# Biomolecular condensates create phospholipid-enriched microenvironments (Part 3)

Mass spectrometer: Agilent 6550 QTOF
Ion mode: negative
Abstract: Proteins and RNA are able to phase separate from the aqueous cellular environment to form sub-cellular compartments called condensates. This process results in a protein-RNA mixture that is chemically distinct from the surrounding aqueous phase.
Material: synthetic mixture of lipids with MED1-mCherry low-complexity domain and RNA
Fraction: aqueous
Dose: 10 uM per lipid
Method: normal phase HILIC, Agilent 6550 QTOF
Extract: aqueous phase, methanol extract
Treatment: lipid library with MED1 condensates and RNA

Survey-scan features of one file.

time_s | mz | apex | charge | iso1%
545 | 358.054 | 8.7e3 | - | -
545 | 395.244 | 6.4e3 | - | -
545 | 461.011 | 6.3e3 | - | -
545 | 226.005 | 6.1e3 | - | -
546 | 254.912 | 3.5e4 | - | -
546 | 467.019 | 1.8e4 | 1 | 36
546 | 449.019 | 1.4e4 | - | -
546 | 270.987 | 1.2e4 | - | -
546 | 330.893 | 1.2e4 | - | -
546 | 216.997 | 9.0e3 | - | -
546 | 441.008 | 8.4e3 | - | -
546 | 421.013 | 6.8e3 | - | -
546 | 194.090 | 6.7e3 | - | -
546 | 531.020 | 5.9e3 | - | -
547 | 639.091 | 3.1e4 | 1 | 29
547 | 344.998 | 3.0e4 | - | -
547 | 370.984 | 3.0e4 | - | -
547 | 253.915 | 2.9e4 | - | -
547 | 253.001 | 2.3e4 | - | -
547 | 716.997 | 2.1e4 | 1 | 47
547 | 699.009 | 2.0e4 | 1 | 45
547 | 753.063 | 1.4e4 | 1 | 50
547 | 464.977 | 1.3e4 | - | -
547 | 190.999 | 1.2e4 | - | -
547 | 302.009 | 1.2e4 | - | -
547 | 892.961 | 1.0e4 | - | -
547 | 284.942 | 8.6e3 | - | -
547 | 269.005 | 8.4e3 | - | -
547 | 1103.070 | 8.4e3 | - | -
547 | 610.065 | 8.3e3 | - | -
547 | 375.008 | 8.1e3 | - | -
547 | 289.008 | 7.9e3 | - | -
547 | 129.019 | 7.1e3 | - | -
547 | 1067.005 | 5.9e3 | - | -
548 | 226.994 | 1.5e4 | - | -
548 | 303.002 | 1.2e4 | - | -
548 | 720.999 | 8.9e3 | - | -
548 | 634.064 | 7.9e3 | - | -
548 | 431.014 | 7.6e3 | - | -
548 | 363.016 | 7.6e3 | - | -
548 | 451.013 | 6.8e3 | - | -
548 | 258.016 | 6.7e3 | - | -
548 | 499.017 | 6.3e3 | - | -
548 | 254.009 | 6.1e3 | - | -
549 | 218.991 | 9.0e3 | - | -
549 | 520.974 | 8.4e3 | - | -
549 | 334.021 | 8.1e3 | - | -
549 | 384.015 | 5.8e3 | - | -
550 | 369.060 | 3.5e4 | - | -
550 | 173.958 | 2.4e4 | - | -
550 | 317.033 | 1.5e4 | - | -
550 | 196.904 | 1.0e4 | - | -
550 | 241.006 | 7.7e3 | - | -
550 | 268.015 | 7.1e3 | - | -
550 | 271.926 | 6.9e3 | - | -
551 | 247.057 | 2.7e4 | - | -
551 | 248.081 | 2.5e4 | - | -
551 | 342.013 | 2.3e4 | - | -
551 | 419.034 | 1.9e4 | - | -
551 | 352.049 | 1.3e4 | - | -
551 | 598.945 | 1.3e4 | - | -
551 | 304.077 | 1.3e4 | - | -
551 | 225.011 | 1.1e4 | - | -
551 | 890.962 | 1.1e4 | - | -
551 | 294.091 | 1.0e4 | - | -
551 | 325.311 | 9.4e3 | - | -
551 | 429.013 | 7.6e3 | - | -
551 | 600.943 | 7.5e3 | - | -
551 | 237.004 | 6.6e3 | - | -
552 | 251.129 | 3.7e4 | 1 | 20
552 | 323.024 | 2.6e4 | - | -
552 | 454.001 | 1.9e4 | - | -
552 | 338.011 | 1.2e4 | - | -
552 | 270.994 | 1.2e4 | - | -
552 | 207.007 | 9.5e3 | - | -
552 | 202.946 | 9.5e3 | - | -
552 | 385.006 | 8.9e3 | - | -
552 | 250.003 | 8.7e3 | - | -
552 | 393.017 | 8.5e3 | - | -
552 | 236.104 | 8.3e3 | - | -
552 | 377.004 | 8.2e3 | - | -
552 | 231.005 | 8.1e3 | - | -
552 | 375.018 | 7.4e3 | - | -
552 | 201.113 | 7.3e3 | - | -
552 | 522.998 | 6.7e3 | - | -
552 | 299.016 | 6.7e3 | - | -
553 | 94.981 | 2.7e4 | - | -
553 | 275.051 | 2.5e4 | - | -
553 | 350.914 | 2.4e4 | - | -
553 | 304.115 | 2.4e4 | - | -
553 | 260.089 | 2.0e4 | - | -
553 | 116.035 | 1.8e4 | - | -
553 | 333.032 | 1.6e4 | - | -
553 | 215.015 | 1.4e4 | - | -
553 | 191.016 | 1.3e4 | - | -
553 | 306.908 | 1.3e4 | - | -
553 | 279.195 | 1.3e4 | - | -
553 | 620.927 | 1.2e4 | - | -
553 | 335.902 | 1.1e4 | - | -
553 | 258.921 | 1.1e4 | - | -
553 | 142.996 | 1.1e4 | - | -
553 | 202.999 | 1.1e4 | - | -
553 | 343.015 | 1.0e4 | - | -
553 | 272.886 | 9.7e3 | - | -
553 | 297.244 | 9.4e3 | - | -
553 | 396.865 | 9.0e3 | - | -
553 | 88.004 | 7.9e3 | - | -
553 | 399.016 | 7.7e3 | - | -
553 | 622.924 | 7.2e3 | - | -
553 | 416.023 | 7.0e3 | - | -
553 | 401.021 | 6.6e3 | - | -
554 | 145.040 | 4.0e4 | - | -
554 | 186.975 | 3.5e4 | - | -
554 | 154.948 | 3.3e4 | - | -
554 | 352.216 | 3.2e4 | - | -
554 | 493.078 | 2.8e4 | - | -
554 | 430.835 | 2.7e4 | - | -
554 | 287.088 | 2.3e4 | - | -
554 | 345.042 | 2.3e4 | - | -
554 | 247.093 | 2.2e4 | - | -
554 | 247.940 | 2.1e4 | - | -
554 | 306.963 | 2.1e4 | - | -
554 | 275.165 | 1.8e4 | - | -
554 | 290.004 | 1.8e4 | - | -
554 | 467.140 | 1.7e4 | - | -
554 | 352.858 | 1.6e4 | - | -
554 | 345.147 | 1.5e4 | - | -
554 | 231.175 | 1.5e4 | - | -
554 | 201.050 | 1.4e4 | - | -
554 | 153.056 | 1.4e4 | - | -
554 | 412.826 | 1.3e4 | - | -
554 | 126.092 | 1.2e4 | - | -
554 | 332.026 | 1.2e4 | - | -
554 | 260.957 | 1.2e4 | - | -
554 | 103.004 | 1.1e4 | - | -
554 | 324.918 | 9.6e3 | - | -
554 | 227.092 | 9.3e3 | - | -
555 | 215.067 | 3.2e4 | - | -
555 | 207.139 | 3.0e4 | - | -
555 | 387.024 | 2.9e4 | - | -
555 | 210.932 | 2.4e4 | - | -
555 | 396.123 | 2.2e4 | - | -
555 | 162.078 | 2.1e4 | - | -
555 | 253.144 | 1.9e4 | - | -
555 | 497.154 | 1.8e4 | - | -
555 | 234.997 | 1.7e4 | - | -
555 | 237.113 | 1.7e4 | - | -
555 | 269.139 | 1.7e4 | - | -
555 | 157.004 | 1.5e4 | - | -
555 | 34.968 | 1.5e4 | - | -
555 | 227.040 | 1.5e4 | - | -
555 | 353.210 | 1.5e4 | - | -
555 | 281.103 | 1.4e4 | - | -
555 | 365.236 | 1.4e4 | - | -
555 | 199.134 | 1.2e4 | - | -
555 | 229.073 | 3.2e4 | - | -
556 | 104.035 | 3.8e4 | - | -
566 | 407.025 | 2.6e4 | - | -
571 | 217.083 | 2.4e4 | - | -
572 | 523.152 | 2.9e4 | - | -
572 | 94.994 | 2.4e4 | - | -
573 | 485.170 | 3.0e4 | - | -
574 | 575.145 | 2.7e4 | - | -
575 | 131.035 | 3.4e4 | - | -
575 | 284.268 | 2.8e4 | - | -
575 | 176.935 | 2.5e4 | - | -
575 | 185.057 | 2.4e4 | - | -
575 | 252.915 | 2.2e4 | - | -
576 | 61.988 | 2.7e4 | - | -
576 | 186.975 | 2.6e4 | - | -
576 | 351.220 | 2.5e4 | - | -
576 | 199.170 | 2.5e4 | - | -
576 | 94.981 | 2.3e4 | - | -
576 | 211.134 | 2.0e4 | - | -
577 | 619.171 | 3.9e4 | - | -
577 | 344.039 | 3.1e4 | - | -
577 | 190.035 | 2.2e4 | - | -
577 | 141.017 | 2.1e4 | - | -
577 | 274.076 | 1.9e4 | - | -
578 | 170.082 | 3.3e4 | - | -
578 | 303.175 | 2.8e4 | - | -
578 | 241.217 | 2.7e4 | - | -
578 | 379.251 | 2.7e4 | - | -
578 | 138.986 | 2.4e4 | - | -
578 | 373.010 | 2.0e4 | - | -
578 | 123.044 | 2.0e4 | - | -
578 | 293.891 | 1.9e4 | - | -
578 | 156.003 | 1.7e4 | - | -
579 | 174.041 | 3.3e4 | - | -
579 | 207.139 | 2.7e4 | - | -
579 | 256.236 | 2.5e4 | - | -
579 | 171.139 | 2.3e4 | - | -
579 | 405.158 | 2.2e4 | - | -
579 | 154.948 | 2.1e4 | - | -
579 | 253.003 | 1.9e4 | - | -
579 | 341.005 | 1.8e4 | - | -
581 | 160.025 | 2.0e4 | - | -
585 | 144.547 | 3.0e4 | - | -
587 | 202.120 | 2.0e4 | - | -
589 | 350.065 | 3.8e4 | - | -
593 | 390.067 | 3.8e4 | - | -
593 | 636.106 | 1.7e4 | - | -
594 | 612.208 | 1.9e4 | - | -
594 | 133.014 | 1.6e4 | - | -
594 | 236.141 | 1.5e4 | - | -
594 | 361.001 | 1.5e4 | - | -
595 | 118.993 | 1.7e4 | - | -
596 | 358.021 | 3.0e4 | - | -
596 | 132.031 | 1.9e4 | - | -
596 | 211.134 | 1.9e4 | - | -
596 | 244.988 | 1.4e4 | - | -
597 | 170.082 | 3.4e4 | - | -
597 | 61.988 | 2.3e4 | - | -
597 | 347.001 | 2.2e4 | - | -
597 | 127.076 | 2.0e4 | - | -
597 | 141.017 | 1.9e4 | - | -
598 | 447.029 | 3.9e4 | - | -
598 | 252.015 | 3.9e4 | - | -
598 | 169.017 | 3.6e4 | - | -
598 | 288.997 | 2.9e4 | - | -
598 | 131.035 | 2.8e4 | - | -
598 | 465.036 | 2.5e4 | - | -
598 | 384.077 | 2.1e4 | - | -
598 | 387.024 | 1.7e4 | - | -
598 | 342.020 | 1.6e4 | - | -
598 | 160.025 | 1.6e4 | - | -
599 | 157.123 | 2.6e4 | - | -
599 | 303.181 | 2.0e4 | - | -
599 | 156.003 | 1.7e4 | - | -
599 | 407.020 | 1.7e4 | - | -
599 | 320.117 | 1.6e4 | - | -
599 | 311.172 | 1.5e4 | - | -
600 | 327.081 | 3.3e4 | - | -
600 | 365.063 | 2.6e4 | - | -
600 | 405.158 | 2.4e4 | - | -
600 | 256.236 | 2.3e4 | - | -
600 | 199.171 | 2.3e4 | - | -
600 | 94.994 | 2.1e4 | - | -
600 | 293.891 | 2.0e4 | - | -
600 | 220.989 | 1.7e4 | - | -
600 | 294.890 | 1.7e4 | - | -
600 | 157.000 | 1.6e4 | - | -
600 | 294.179 | 1.5e4 | - | -
600 | 269.139 | 1.5e4 | - | -
601 | 379.252 | 2.5e4 | - | -
601 | 351.220 | 2.3e4 | - | -
601 | 373.010 | 2.3e4 | - | -
601 | 190.035 | 2.1e4 | - | -
601 | 404.064 | 1.8e4 | - | -
601 | 242.987 | 1.8e4 | - | -
601 | 191.016 | 1.6e4 | - | -
602 | 186.974 | 2.8e4 | - | -
602 | 94.981 | 2.3e4 | - | -
602 | 154.948 | 2.2e4 | - | -
602 | 171.139 | 2.1e4 | - | -
602 | 316.042 | 2.0e4 | - | -
602 | 619.171 | 1.7e4 | - | -
603 | 241.217 | 2.4e4 | - | -
605 | 252.915 | 2.4e4 | - | -
609 | 418.964 | 2.5e4 | - | -
617 | 156.023 | 3.8e4 | - | -
623 | 261.073 | 3.9e4 | - | -
623 | 145.540 | 3.9e4 | - | -
623 | 262.069 | 3.7e4 | - | -
624 | 335.047 | 3.7e4 | - | -
624 | 392.011 | 3.5e4 | - | -
624 | 333.039 | 3.3e4 | - | -
640 | 583.174 | 3.2e4 | - | -
644 | 313.065 | 3.8e4 | - | -
647 | 290.228 | 2.8e4 | - | -
655 | 622.124 | 3.3e4 | - | -
661 | 174.953 | 4.0e4 | - | -
661 | 318.885 | 3.0e4 | - | -
661 | 260.914 | 1.9e4 | - | -
661 | 190.965 | 1.8e4 | - | -
662 | 322.877 | 3.8e4 | - | -
662 | 264.907 | 2.5e4 | - | -
662 | 382.843 | 1.8e4 | - | -
663 | 242.904 | 3.4e4 | - | -
663 | 424.854 | 2.5e4 | - | -
663 | 564.794 | 2.0e4 | - | -
663 | 182.938 | 1.9e4 | - | -
663 | 102.975 | 1.6e4 | - | -
664 | 96.976 | 3.4e4 | - | -
664 | 426.850 | 1.7e4 | - | -
665 | 181.940 | 2.0e4 | - | -
666 | 141.067 | 3.4e4 | - | -
666 | 185.057 | 2.9e4 | - | -
667 | 226.944 | 1.7e4 | - | -
668 | 244.954 | 2.3e4 | - | -
670 | 484.822 | 2.0e4 | - | -
671 | 482.826 | 3.1e4 | - | -
672 | 344.882 | 3.0e4 | - | -
672 | 239.129 | 1.9e4 | - | -
673 | 285.914 | 2.7e4 | - | -
673 | 480.830 | 2.5e4 | - | -
673 | 234.158 | 2.1e4 | - | -
674 | 283.918 | 2.7e4 | - | -
674 | 1034.991 | 2.1e4 | - | -
674 | 227.202 | 1.7e4 | - | -
675 | 224.948 | 2.1e4 | - | -
676 | 282.919 | 3.6e4 | - | -
676 | 175.073 | 3.1e4 | - | -
676 | 156.998 | 3.1e4 | - | -
677 | 342.886 | 3.8e4 | - | -
677 | 99.009 | 2.1e4 | - | -
683 | 61.988 | 2.4e4 | - | -
684 | 561.033 | 2.3e4 | - | -
686 | 85.008 | 2.1e4 | - | -
688 | 162.984 | 2.2e4 | - | -
689 | 417.064 | 2.5e4 | - | -
689 | 222.952 | 2.4e4 | - | -
693 | 234.158 | 2.2e4 | - | -
696 | 919.228 | 2.7e4 | - | -
700 | 141.017 | 2.9e4 | - | -
703 | 392.011 | 2.7e4 | - | -
705 | 130.944 | 2.9e4 | - | -
705 | 162.984 | 2.3e4 | - | -
706 | 203.946 | 3.7e4 | - | -
706 | 354.132 | 3.1e4 | - | -
706 | 974.310 | 2.8e4 | - | -
707 | 144.990 | 2.5e4 | - | -
711 | 323.186 | 2.4e4 | - | -
714 | 200.950 | 3.2e4 | - | -
714 | 919.228 | 2.6e4 | - | -
714 | 169.017 | 2.4e4 | - | -
717 | 343.996 | 2.4e4 | - | -
724 | 261.073 | 2.4e4 | - | -
734 | 174.952 | 2.4e4 | - | -
737 | 261.073 | 2.6e4 | - | -
740 | 919.227 | 2.6e4 | - | -
740 | 96.976 | 2.6e4 | - | -
746 | 185.083 | 2.5e4 | - | -
748 | 392.011 | 2.7e4 | - | -
750 | 174.952 | 2.3e4 | - | -
766 | 370.062 | 2.7e4 | - | -
773 | 261.073 | 2.8e4 | - | -
773 | 185.083 | 2.4e4 | - | -
777 | 207.139 | 2.4e4 | - | -
799 | 333.039 | 3.7e4 | - | -
819 | 340.001 | 3.6e4 | - | -
822 | 193.087 | 3.2e4 | - | -
824 | 289.459 | 3.1e4 | - | -
835 | 313.064 | 2.5e4 | - | -
837 | 185.082 | 2.4e4 | - | -
854 | 352.052 | 2.5e4 | - | -
867 | 352.052 | 2.7e4 | - | -
876 | 607.132 | 2.7e4 | - | -
881 | 350.914 | 2.6e4 | - | -
888 | 273.590 | 2.9e4 | - | -
888 | 242.080 | 2.6e4 | - | -
890 | 840.276 | 3.8e4 | - | -
910 | 185.082 | 2.6e4 | - | -
912 | 138.987 | 2.7e4 | - | -
935 | 207.139 | 2.6e4 | - | -
941 | 316.045 | 3.3e4 | - | -
944 | 487.050 | 2.8e4 | - | -
950 | 207.139 | 2.5e4 | - | -
959 | 207.139 | 2.7e4 | - | -
961 | 607.132 | 3.1e4 | - | -
970 | 288.950 | 3.6e4 | - | -
977 | 487.049 | 2.5e4 | - | -
980 | 484.879 | 2.4e4 | - | -
984 | 153.003 | 2.5e4 | - | -
1005 | 272.937 | 2.7e4 | - | -
1017 | 261.073 | 2.7e4 | - | -
1019 | 123.044 | 2.7e4 | - | -
1023 | 215.068 | 2.0e4 | - | -
1024 | 88.988 | 1.7e4 | - | -
1027 | 340.001 | 2.4e4 | - | -
1031 | 325.169 | 1.3e4 | - | -
1031 | 304.115 | 9.8e3 | - | -
1032 | 247.170 | 9.7e3 | - | -
1032 | 161.021 | 9.2e3 | - | -
1033 | 170.082 | 1.6e4 | - | -
1033 | 272.088 | 9.9e3 | - | -
1033 | 279.196 | 8.8e3 | - | -
1033 | 300.006 | 7.3e3 | - | -
1034 | 405.159 | 3.0e4 | 1 | 28
1034 | 468.014 | 8.9e3 | - | -
1034 | 331.997 | 6.7e3 | - | -
1035 | 453.998 | 1.9e4 | - | -
1035 | 324.190 | 1.2e4 | - | -
1035 | 419.174 | 1.1e4 | - | -
1035 | 226.990 | 9.1e3 | - | -
1035 | 327.181 | 6.2e3 | - | -
1035 | 308.192 | 5.5e3 | - | -
1036 | 127.076 | 3.2e4 | - | -
1036 | 311.176 | 1.2e4 | - | -
1036 | 227.092 | 1.1e4 | - | -
1036 | 118.023 | 1.0e4 | - | -
1036 | 156.029 | 9.8e3 | - | -
1036 | 340.999 | 9.2e3 | - | -
1036 | 257.139 | 8.8e3 | - | -
1036 | 186.086 | 8.6e3 | - | -
1036 | 159.066 | 7.8e3 | - | -
1036 | 256.236 | 7.1e3 | - | -
1036 | 295.184 | 6.1e3 | - | -
1036 | 283.119 | 5.5e3 | - | -
1036 | 192.992 | 4.8e3 | - | -
